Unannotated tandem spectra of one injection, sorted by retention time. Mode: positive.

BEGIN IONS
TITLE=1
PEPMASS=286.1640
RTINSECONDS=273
70.030 19
82.068 7
95.057 10
98.098 11
108.041 8
108.085 21
109.036 15
112.110 12
115.027 9
125.073 11
130.073 9
131.090 10
140.070 12
151.038 15
173.075 12
173.108 9
186.037 11
193.065 12
197.144 14
199.128 7
205.099 26
205.134 100
205.145 33
215.125 19
221.100 12
226.928 9
233.080 9
241.169 12
END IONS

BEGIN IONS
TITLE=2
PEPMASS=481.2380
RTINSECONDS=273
120.081 11
149.095 9
181.121 8
194.115 7
197.100 8
207.066 10
207.075 7
224.167 7
247.117 7
267.139 9
294.080 7
301.940 12
338.166 8
343.146 9
350.190 8
364.153 8
365.201 8
370.070 11
400.009 11
419.213 8
422.138 10
424.086 7
446.185 10
447.239 8
464.253 9
464.361 9
479.175 8
481.243 100
END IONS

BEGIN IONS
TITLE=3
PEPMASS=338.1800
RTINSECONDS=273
88.046 44
96.079 40
100.082 100
139.048 69
145.029 48
162.035 48
163.086 35
179.094 33
182.120 70
197.062 38
202.120 33
223.039 57
225.144 100
232.857 41
238.105 40
238.151 39
240.045 47
246.122 37
251.120 34
257.149 94
262.039 44
263.064 49
265.032 36
274.192 36
280.215 49
295.088 40
302.152 35
338.185 36
END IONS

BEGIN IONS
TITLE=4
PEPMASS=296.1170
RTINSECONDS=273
83.090 14
114.054 15
114.061 27
115.064 13
121.026 15
123.049 31
125.060 24
135.062 18
139.077 17
149.093 20
177.075 21
180.147 26
181.068 14
187.065 19
191.134 37
192.100 28
196.142 25
197.042 100
197.052 95
198.045 17
205.131 20
220.890 14
221.064 24
224.070 13
233.171 15
250.169 21
251.110 20
252.072 15
END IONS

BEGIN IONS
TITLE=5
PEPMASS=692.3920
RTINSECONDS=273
89.064 52
133.086 73
155.069 32
155.077 43
177.111 41
199.091 22
207.072 19
217.106 17
217.125 19
219.138 14
243.131 20
261.138 22
287.142 15
305.175 21
349.188 54
359.962 16
401.217 15
412.235 28
429.201 26
497.056 16
499.284 16
588.136 29
675.381 100
676.382 49
677.311 24
683.289 17
686.979 25
692.398 48
END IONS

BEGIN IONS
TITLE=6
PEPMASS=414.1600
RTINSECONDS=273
87.048 10
95.086 9
100.086 11
109.102 8
110.096 9
114.092 100
133.084 13
135.121 16
167.128 10
170.088 9
185.086 21
199.137 28
210.152 14
214.142 9
231.175 8
255.154 21
255.167 25
256.039 9
273.165 22
273.177 14
279.205 10
296.063 9
298.193 8
312.209 9
333.074 13
335.130 19
365.135 11
414.160 11
END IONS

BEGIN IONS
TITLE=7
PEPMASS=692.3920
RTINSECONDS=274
111.046 9
133.082 33
133.090 31
137.060 7
155.072 12
173.104 8
177.114 26
219.121 9
232.127 6
243.117 8
261.136 12
265.105 7
265.165 7
269.766 12
280.173 9
283.174 11
305.160 9
374.128 6
411.220 6
437.240 7
480.192 10
491.860 7
587.357 6
620.338 8
675.380 100
676.310 9
676.376 33
676.409 13
END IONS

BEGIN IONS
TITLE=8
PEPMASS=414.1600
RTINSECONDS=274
100.076 13
114.091 100
115.098 11
133.084 7
135.117 14
153.131 16
161.136 8
199.132 29
213.160 9
214.138 9
214.149 14
224.166 14
227.178 11
231.161 8
255.154 19
255.174 19
273.169 41
273.190 15
279.222 7
335.129 15
335.194 10
342.148 9
351.133 8
357.118 16
378.264 9
396.175 12
396.229 7
396.244 16
END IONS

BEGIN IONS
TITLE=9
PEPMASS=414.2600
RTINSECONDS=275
93.071 14
96.088 7
100.075 11
100.113 18
114.092 100
115.100 8
121.102 6
131.117 6
144.099 8
149.022 6
166.122 9
185.140 8
186.055 6
209.140 8
213.169 7
214.143 18
227.171 10
227.184 7
228.190 5
268.111 7
277.130 7
279.214 7
301.247 9
301.262 6
370.155 6
396.346 7
398.176 6
414.266 13
END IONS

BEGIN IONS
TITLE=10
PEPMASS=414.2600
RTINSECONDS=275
86.097 15
89.919 6
100.070 9
100.080 10
114.091 100
115.080 11
138.129 7
161.090 6
196.132 6
207.069 7
213.013 6
227.179 10
230.231 6
241.155 7
243.179 6
252.136 12
265.130 7
265.189 6
275.996 7
287.191 8
297.193 12
301.250 8
306.111 12
316.100 6
316.198 6
355.162 8
397.185 7
414.257 14
END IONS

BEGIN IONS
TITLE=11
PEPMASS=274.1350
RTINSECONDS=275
83.085 15
98.024 100
100.039 6
116.036 19
156.066 5
170.114 4
170.123 9
180.101 6
END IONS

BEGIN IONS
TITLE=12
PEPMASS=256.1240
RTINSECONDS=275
72.046 9
81.069 15
83.082 10
83.087 18
98.023 100
99.005 12
105.070 17
116.024 15
116.978 9
121.066 11
124.990 9
128.978 13
132.076 11
138.022 15
138.125 10
139.078 23
147.083 12
156.062 10
156.136 31
157.144 23
170.122 15
176.105 13
185.126 31
192.077 8
195.103 9
212.106 13
213.114 8
238.161 12
END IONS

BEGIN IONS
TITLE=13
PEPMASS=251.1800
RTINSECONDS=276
55.054 3
69.046 14
79.994 4
83.083 3
83.088 5
87.056 34
121.031 4
121.069 3
135.088 4
142.131 5
149.025 15
151.048 11
151.061 4
151.083 4
151.092 3
152.099 3
169.134 100
173.082 4
189.134 6
192.991 6
235.110 3
END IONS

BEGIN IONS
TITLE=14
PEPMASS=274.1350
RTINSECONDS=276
70.028 3
83.087 15
88.039 5
98.024 100
116.033 11
128.070 4
156.061 3
170.117 6
180.103 7
198.117 5
END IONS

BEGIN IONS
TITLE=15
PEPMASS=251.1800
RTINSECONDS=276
55.056 4
69.046 5
83.085 15
83.091 5
87.051 11
87.057 15
93.990 6
98.020 3
104.105 4
109.058 3
121.069 4
123.079 4
124.042 6
134.100 3
142.125 7
145.103 3
149.022 5
166.108 6
169.133 100
169.142 29
170.135 6
192.176 3
193.056 5
END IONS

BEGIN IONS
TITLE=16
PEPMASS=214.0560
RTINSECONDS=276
92.052 5
108.045 4
136.040 3
157.087 6
158.098 14
170.096 19
185.088 5
186.092 100
187.096 7
END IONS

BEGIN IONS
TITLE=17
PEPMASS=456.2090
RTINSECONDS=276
86.096 4
104.104 12
104.110 16
104.116 7
114.087 5
144.073 3
184.075 100
184.085 23
185.076 10
207.063 4
208.070 4
211.162 4
239.162 6
241.161 4
438.201 6
438.234 3
END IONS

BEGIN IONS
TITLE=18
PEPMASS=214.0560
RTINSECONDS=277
92.051 7
127.053 4
131.070 4
157.091 10
158.098 14
168.080 5
170.098 13
185.086 9
186.091 100
187.094 7
187.102 3
END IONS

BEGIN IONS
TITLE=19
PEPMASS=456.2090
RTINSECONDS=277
86.100 6
87.045 3
89.061 8
104.106 23
104.113 18
133.092 6
149.024 7
184.074 100
351.175 6
438.217 4
END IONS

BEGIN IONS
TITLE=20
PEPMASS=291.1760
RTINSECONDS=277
54.041 5
81.045 28
82.048 5
91.055 24
91.062 5
109.042 7
127.051 52
128.013 3
128.076 5
163.123 49
200.160 14
209.131 100
210.125 3
210.134 8
225.167 4
261.042 3
END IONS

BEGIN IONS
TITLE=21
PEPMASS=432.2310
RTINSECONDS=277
97.033 3
97.105 3
108.044 9
110.098 6
126.055 14
135.051 3
149.024 3
208.132 21
208.143 15
209.125 3
212.070 4
226.150 3
315.161 3
351.161 3
387.199 4
396.239 54
396.260 6
397.241 12
414.195 4
414.250 100
415.258 19
END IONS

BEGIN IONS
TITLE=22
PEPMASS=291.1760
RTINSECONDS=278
79.053 3
81.041 12
81.046 21
81.054 7
81.072 4
90.034 3
91.052 22
91.058 9
109.036 4
123.082 3
127.051 86
128.010 6
129.013 3
163.122 70
164.130 12
192.110 8
193.137 3
193.176 3
200.155 3
200.166 14
209.005 3
209.129 100
210.134 11
261.121 4
END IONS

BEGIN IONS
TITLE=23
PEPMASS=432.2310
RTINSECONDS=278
108.045 9
121.072 3
126.052 12
144.064 4
152.108 5
190.127 7
208.124 6
208.136 22
226.147 5
244.157 6
273.133 3
278.137 3
315.160 4
379.231 5
396.240 40
397.233 5
397.252 16
414.247 100
415.166 4
415.254 13
415.269 4
END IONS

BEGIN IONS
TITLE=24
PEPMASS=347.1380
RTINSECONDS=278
83.076 16
83.090 22
86.065 19
100.118 34
109.069 15
114.090 31
121.065 16
135.070 15
137.072 15
145.018 17
154.070 15
183.088 24
185.883 16
187.090 25
189.048 15
202.134 24
210.143 20
231.107 26
240.095 15
247.080 21
248.133 100
248.171 63
266.181 33
278.173 15
301.112 22
302.143 16
307.148 18
307.168 16
END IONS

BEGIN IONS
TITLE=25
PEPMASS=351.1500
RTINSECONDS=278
107.093 19
113.029 10
114.087 13
143.121 11
178.045 11
187.068 11
208.075 13
209.209 10
217.002 10
222.155 15
223.073 11
223.146 11
236.135 13
237.162 10
238.116 15
239.101 13
262.117 11
277.112 27
289.150 13
293.125 20
293.142 12
295.119 14
308.080 11
315.169 10
321.143 21
333.148 14
333.170 100
333.238 16
END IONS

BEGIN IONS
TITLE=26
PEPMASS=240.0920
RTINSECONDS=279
80.058 13
81.069 19
82.029 10
83.043 7
91.053 18
100.034 16
100.042 81
104.028 13
105.076 8
107.087 12
111.081 7
115.060 7
116.050 7
118.069 7
122.092 7
123.048 6
124.079 11
126.078 7
134.042 26
138.043 9
156.088 18
158.046 100
158.146 7
166.072 12
181.046 7
184.059 11
200.069 56
225.036 9
END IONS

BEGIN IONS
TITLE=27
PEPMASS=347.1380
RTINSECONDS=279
91.056 43
105.080 35
109.104 25
110.065 33
114.087 28
114.098 100
144.044 26
144.070 26
145.067 40
149.021 47
165.039 27
174.068 25
183.180 38
207.114 25
220.136 52
231.078 38
234.126 50
248.101 31
248.170 72
250.149 28
258.121 34
258.164 42
265.160 59
266.135 51
266.147 33
267.004 31
278.168 33
330.206 55
END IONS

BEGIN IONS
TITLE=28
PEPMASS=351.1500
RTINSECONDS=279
101.028 17
112.110 54
149.026 51
170.126 17
177.050 19
180.107 28
181.024 23
187.115 21
193.081 21
205.123 24
205.144 25
223.144 41
258.176 21
269.155 58
270.091 18
270.116 28
270.187 19
275.151 34
282.092 19
294.047 20
311.182 34
315.165 56
321.090 26
333.133 24
333.164 100
333.176 91
334.199 23
345.092 19
END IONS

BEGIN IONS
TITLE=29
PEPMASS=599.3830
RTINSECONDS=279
114.093 37
210.144 11
228.159 63
258.172 13
263.125 13
323.226 19
327.203 11
337.212 21
338.222 13
340.261 13
341.243 59
355.219 24
355.231 12
358.255 13
358.270 45
436.326 14
450.300 46
453.339 17
454.329 57
457.207 15
468.303 35
468.327 13
509.111 12
555.287 11
581.390 100
581.417 13
582.299 14
582.398 15
END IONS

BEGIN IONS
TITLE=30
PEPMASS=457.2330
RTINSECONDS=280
87.046 74
89.063 69
103.040 62
103.046 92
110.059 37
112.116 52
114.103 63
116.031 37
127.056 46
127.077 44
133.084 56
149.020 64
239.036 37
258.149 65
271.002 44
278.156 42
283.114 91
283.151 68
327.215 38
370.185 94
383.260 47
387.204 100
393.215 67
395.052 55
439.140 45
439.184 51
439.232 54
440.230 65
END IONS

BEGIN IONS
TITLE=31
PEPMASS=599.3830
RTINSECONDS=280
114.092 36
210.144 41
210.153 21
228.154 68
228.167 57
232.111 23
245.185 24
305.097 35
319.161 21
323.230 18
337.210 37
337.233 20
338.216 15
341.240 71
341.259 39
355.228 75
356.250 15
357.095 18
358.262 27
358.282 25
450.297 15
454.336 26
468.308 50
469.324 19
553.204 20
556.261 15
581.387 100
582.407 32
END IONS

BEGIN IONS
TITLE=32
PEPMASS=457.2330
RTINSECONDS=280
89.059 100
90.066 36
103.035 59
121.037 49
125.079 55
133.086 80
151.103 79
153.063 43
177.142 54
208.144 38
212.087 32
223.168 45
231.120 34
235.056 34
272.043 49
284.167 46
289.685 91
295.055 43
302.719 33
303.150 32
332.209 43
334.144 43
359.106 34
395.192 38
422.121 45
422.255 39
440.206 34
440.302 32
END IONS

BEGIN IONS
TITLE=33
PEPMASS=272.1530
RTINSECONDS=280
55.055 18
74.022 13
83.086 22
83.096 16
88.041 100
91.060 25
93.071 16
98.075 11
105.035 13
105.071 16
109.067 25
109.077 28
116.036 36
121.103 10
124.150 9
125.115 14
126.097 29
144.104 22
155.096 9
156.062 17
172.865 11
187.138 20
199.073 10
210.100 12
210.138 11
213.079 16
244.132 14
255.086 16
END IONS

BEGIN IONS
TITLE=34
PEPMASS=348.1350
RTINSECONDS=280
95.090 16
103.057 12
112.120 15
139.029 9
146.101 8
149.059 10
155.134 7
171.084 9
174.154 10
193.015 7
206.099 12
206.133 8
210.153 9
219.185 8
224.085 14
229.131 14
230.123 14
237.095 11
248.138 8
249.123 14
259.110 7
267.161 13
284.202 13
288.178 8
290.118 10
291.124 100
307.156 8
331.212 8
END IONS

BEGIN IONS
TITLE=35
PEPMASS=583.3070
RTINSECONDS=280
125.077 19
207.068 14
222.159 16
244.162 16
255.244 14
284.142 19
288.124 16
298.187 23
305.095 98
305.111 100
348.161 15
368.091 16
383.114 16
409.189 14
449.693 14
522.259 16
565.681 25
566.251 14
END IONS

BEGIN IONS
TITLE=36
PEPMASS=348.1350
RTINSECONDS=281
96.086 14
112.115 40
114.092 49
119.084 15
125.099 15
126.096 16
128.080 15
151.087 36
166.033 25
168.043 15
176.148 18
183.169 25
184.112 17
192.114 18
210.141 15
210.150 14
221.154 16
248.120 22
248.144 27
249.173 15
273.164 20
289.155 15
291.120 100
300.140 16
303.225 29
312.237 18
330.199 22
348.134 20
END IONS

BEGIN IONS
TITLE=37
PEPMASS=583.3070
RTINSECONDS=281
115.083 17
127.085 22
276.061 18
291.058 24
297.221 14
303.170 19
305.102 100
306.107 44
324.107 20
330.046 18
397.162 14
502.204 15
522.259 14
529.318 15
565.279 15
566.136 16
567.386 22
END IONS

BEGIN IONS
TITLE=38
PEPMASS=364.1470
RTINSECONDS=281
121.027 4
149.023 100
150.031 5
207.065 47
207.074 14
208.066 4
307.154 8
318.216 4
347.179 9
347.199 3
END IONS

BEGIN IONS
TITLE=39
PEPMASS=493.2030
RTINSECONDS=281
132.045 24
149.024 58
175.092 72
206.059 24
207.069 38
229.050 54
253.108 33
337.213 27
345.125 23
348.229 23
349.213 24
350.097 30
350.185 43
364.721 35
394.105 47
394.294 24
405.199 23
413.257 28
435.215 70
435.234 100
436.200 26
436.223 72
448.247 31
450.239 24
475.205 24
475.229 33
476.206 25
484.021 28
END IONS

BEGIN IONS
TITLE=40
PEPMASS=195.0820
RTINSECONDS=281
68.017 3
82.072 5
83.083 8
84.094 3
86.057 4
95.024 100
96.029 4
104.060 3
113.962 3
117.044 3
125.104 5
162.074 7
166.092 10
181.092 5
END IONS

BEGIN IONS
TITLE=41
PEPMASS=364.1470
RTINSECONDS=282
121.034 4
149.024 100
207.067 51
208.070 6
307.157 11
347.181 9
347.195 6
END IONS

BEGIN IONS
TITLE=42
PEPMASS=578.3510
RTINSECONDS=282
70.069 3
89.058 5
89.065 10
133.083 4
133.093 2
134.091 3
157.086 5
171.078 3
177.125 4
192.096 4
209.117 3
228.067 4
265.065 2
298.114 3
305.098 4
333.142 6
362.139 3
382.901 3
406.702 5
462.307 3
464.153 3
525.139 3
528.627 5
540.257 3
548.707 3
560.319 3
561.246 5
578.358 100
END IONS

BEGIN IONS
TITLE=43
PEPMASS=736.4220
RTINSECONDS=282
87.046 23
89.058 20
99.050 11
133.086 50
155.070 39
173.074 13
177.103 13
177.111 38
239.154 12
243.126 15
305.157 16
331.174 17
437.235 11
437.273 12
438.240 9
499.268 8
580.161 11
631.354 12
673.218 17
675.381 13
676.235 12
696.615 10
715.813 12
718.292 11
719.403 100
719.428 18
720.422 78
736.431 84
END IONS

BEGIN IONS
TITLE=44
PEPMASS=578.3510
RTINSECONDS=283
133.084 100
177.070 45
177.129 37
189.062 36
211.147 32
217.113 34
228.167 37
253.125 42
270.174 34
305.105 38
306.083 30
334.062 38
378.137 33
390.724 49
407.194 32
426.168 69
433.308 31
449.093 29
462.143 39
463.262 34
464.314 31
474.171 33
483.231 33
506.136 36
524.222 33
547.167 37
549.200 33
551.777 33
END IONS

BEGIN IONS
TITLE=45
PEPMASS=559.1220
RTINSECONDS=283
102.067 37
145.051 56
147.094 43
164.950 38
172.119 54
208.133 52
223.080 40
314.137 47
319.084 100
332.691 40
337.100 49
369.667 39
388.208 33
402.258 63
430.218 47
433.191 76
434.130 62
454.193 35
461.185 44
476.273 36
482.327 35
488.277 41
500.208 83
513.011 40
513.133 40
515.225 52
522.710 52
524.271 41
END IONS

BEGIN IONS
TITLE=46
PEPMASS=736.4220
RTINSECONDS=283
89.059 23
89.067 8
99.045 10
111.046 6
133.089 47
155.066 16
155.076 28
161.121 6
177.109 17
177.118 32
199.096 15
217.103 8
269.136 8
283.168 6
305.169 9
327.213 6
349.191 12
393.210 6
481.277 11
499.287 6
544.675 6
594.254 11
631.350 6
632.351 6
701.405 6
719.411 100
720.388 13
720.429 13
END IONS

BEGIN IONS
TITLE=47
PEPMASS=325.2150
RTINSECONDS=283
70.067 10
98.065 26
99.048 8
100.108 13
100.114 11
138.126 12
138.134 12
144.066 38
144.075 10
180.139 17
197.085 17
197.166 27
198.178 6
200.065 11
200.075 47
208.132 8
226.048 14
226.088 6
226.137 13
226.148 45
226.174 8
243.094 8
243.176 10
244.059 30
244.068 11
244.084 12
244.098 33
279.243 100
END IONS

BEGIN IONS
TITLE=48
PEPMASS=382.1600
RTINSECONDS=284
81.074 19
86.098 21
100.109 22
100.115 48
115.096 18
121.031 19
130.055 43
130.985 51
133.101 18
144.105 25
149.030 28
150.105 25
191.049 20
203.150 36
207.065 32
208.063 22
212.171 20
220.962 100
233.064 18
239.112 20
256.137 21
286.104 18
289.187 30
290.176 19
295.715 25
300.221 19
321.217 28
365.223 28
END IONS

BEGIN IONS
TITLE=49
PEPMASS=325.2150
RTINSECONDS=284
83.086 8
91.054 7
98.060 38
98.070 14
100.114 22
126.062 7
138.130 27
144.063 27
144.070 23
156.081 8
167.078 9
179.162 7
180.141 22
191.109 12
197.168 25
198.165 6
200.070 26
211.073 7
226.053 18
226.093 10
226.145 64
243.099 7
243.130 9
243.171 7
244.061 36
244.095 15
279.243 100
280.244 8
END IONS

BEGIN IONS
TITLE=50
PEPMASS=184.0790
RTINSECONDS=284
84.960 9
115.059 16
117.060 4
124.900 3
127.050 5
127.058 29
128.063 100
129.071 44
142.084 4
143.075 3
144.082 3
156.081 4
157.067 5
157.083 3
157.091 4
168.080 33
169.089 25
169.106 4
182.097 13
182.105 4
END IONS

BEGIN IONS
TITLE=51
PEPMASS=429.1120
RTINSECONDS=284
107.105 10
112.114 9
114.090 9
114.102 22
143.033 13
157.047 14
157.054 11
192.070 10
209.033 11
212.059 12
215.047 45
215.058 100
215.093 16
216.054 13
226.192 15
229.045 9
237.071 13
241.139 8
255.071 10
255.089 18
257.136 11
260.120 11
264.130 12
325.093 64
361.196 17
383.174 15
389.137 10
412.229 16
END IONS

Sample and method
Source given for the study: cover crops
Preparation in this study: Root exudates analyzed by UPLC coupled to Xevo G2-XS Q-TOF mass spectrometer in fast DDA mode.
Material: root exudate
Study: CoverCrop RootExudates LCMS/MS DDA
